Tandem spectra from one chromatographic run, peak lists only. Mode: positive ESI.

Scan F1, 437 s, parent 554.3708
554.3746 999
340.3181 174
497.2917 71
551.8785 68
158.1011 64
447.3037 57
342.3206 46
534.6866 44
299.1942 42
163.0708 41
265.1347 38
551.2708 38
439.0860 38
510.1850 38
367.2120 37
447.2651 37
551.6172 35
341.3232 32
381.3409 32
472.2770 30
233.1759 29
246.1197 27
498.2732 21
208.0948 21
551.3594 17

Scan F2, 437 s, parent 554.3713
554.3707 999
497.2870 168
340.3083 133
498.3070 94
389.2516 88
448.2887 87
216.9176 78
498.2798 67
505.3209 66
275.0880 65
268.1741 61
302.1127 61
298.2041 60
337.1671 60
424.2849 56
233.1793 54
371.1546 54
500.4210 52
437.9968 49
274.1792 48
421.2498 45
416.4781 42
435.2067 41
353.1287 39
404.9172 36
387.2230 36
457.1187 32
341.3353 31
394.2913 28
497.1971 21
535.3148 21

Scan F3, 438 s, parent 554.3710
554.3723 999
340.3242 163
497.2898 103
364.4367 53
366.7163 51
117.0874 49
195.1110 44
319.2458 42
513.2857 42
334.2173 40
235.1319 39
234.1812 37
175.1141 36
389.2427 36
193.1037 35
109.0963 35
447.2831 34
213.1149 33
222.8890 32
412.1891 31
331.2152 31
510.1397 31
269.1031 30
231.1044 30
449.3001 30
425.2721 29
551.0900 29
495.2865 29
409.2618 28
385.1539 26
467.1475 26
367.3407 25
371.2427 24
552.5191 24
496.2922 24
399.0916 24

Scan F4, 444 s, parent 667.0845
622.0215 999
523.4711 342
524.4572 240
623.0349 117
335.1949 72
621.9160 67
268.2536 57
369.3096 55
406.7031 55
237.0955 55
423.1342 52
397.0215 49
233.1483 49
297.1338 47
338.2578 46
527.6352 46
391.2935 45
582.3041 45
571.2962 41
382.2002 41
622.6206 41
650.4351 41
556.3347 39
365.2284 39
665.1963 38
143.0825 37
560.4196 37
635.4116 36
652.4595 36
266.0413 35
665.5602 35
475.9171 35
665.3680 33
378.1861 33
575.0374 31
608.3140 31

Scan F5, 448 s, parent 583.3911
583.3918 999
150.1321 115
558.0346 103
169.1942 99
248.0900 83
249.0706 66
465.3340 60
507.2495 60
448.3091 59
559.0256 54
280.1443 50
438.2168 48
123.1121 47
331.2135 47
507.3488 47
326.3090 46
255.1622 45
563.3705 44
581.3301 43
392.3577 39
309.2596 36
237.1122 35
467.2307 32
542.0860 31
399.0478 28
360.3376 26
503.3427 26

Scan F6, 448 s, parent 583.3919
583.3901 999
558.0117 117
447.2847 98
228.1402 70
510.5756 67
581.2907 62
179.1031 59
219.1077 57
287.1978 52
281.1107 49
580.3847 49
272.8563 44
162.0148 44
206.1015 43
211.0939 41
207.0993 40
505.3477 40
580.4484 40
331.2132 40
561.3674 36
328.0593 34
563.3759 33
581.4261 30
101.0799 29
366.1812 28
313.2034 28
499.2180 26
237.1029 24
366.3301 23
448.0385 23
241.1373 22
527.0746 18

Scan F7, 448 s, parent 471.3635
165.0848 999
181.1176 410
368.3530 234
275.1840 142
311.3102 108
369.3570 102
372.9196 87
183.1215 86
121.0514 85
442.2545 73
166.0938 69
299.1255 66
412.1144 66
166.1567 61
469.2477 61
181.0860 45
245.1006 45
325.2357 43
469.4434 40
183.8481 32

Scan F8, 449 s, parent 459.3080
459.3062 999
457.3440 135
289.8023 82
189.1715 81
317.1899 62
397.2251 55
346.0488 50
101.0789 46
191.1819 41
172.0578 36

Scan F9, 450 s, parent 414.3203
172.0574 999
154.0499 450
414.3162 437
102.0510 410
162.0766 307
172.1028 217
100.0371 184
130.0538 180
184.0700 157
132.1510 153
244.9662 148
190.0683 144
154.0325 142
155.0378 142
274.1992 134
153.0565 117
173.0560 96
219.1661 92
310.3223 86
353.3080 69
329.2028 63
173.0141 61
215.1821 54
172.0338 52

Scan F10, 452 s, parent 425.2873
425.2882 999
181.1274 121
237.0933 109
249.1958 95
179.0668 93
361.2055 91
309.2139 69
423.2627 67
320.3262 65
423.3212 64
406.0493 51
234.0129 35

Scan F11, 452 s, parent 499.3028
499.3053 999
165.0886 207
181.1162 116
131.0341 85
166.0911 76
325.2419 65
191.1784 49
215.0170 49
225.1496 47
151.0690 43
182.1146 43
205.0106 43
253.1699 41
395.3640 41
455.2985 41
373.2009 38
423.8054 36
492.0697 34
318.9810 33
181.0881 28
332.2596 23

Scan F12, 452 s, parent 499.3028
499.3022 999
165.0865 292
325.2333 178
236.1278 153
365.8304 85
253.1918 81
161.0937 75
181.1242 73
226.1425 66
208.1360 65
312.2536 64
497.2044 62
360.1371 60
300.1611 50
361.1561 46
446.2581 45
438.3462 40
292.6998 36

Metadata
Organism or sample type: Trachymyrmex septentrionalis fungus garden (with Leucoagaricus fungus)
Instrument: maXis
Extract: dichloromethane-methanol 2:1
Material: fungus garden
Setting: North Carolina (colony collection site)
Health: healthy
Latitude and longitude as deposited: 34.41 N, 78.98 W
Method: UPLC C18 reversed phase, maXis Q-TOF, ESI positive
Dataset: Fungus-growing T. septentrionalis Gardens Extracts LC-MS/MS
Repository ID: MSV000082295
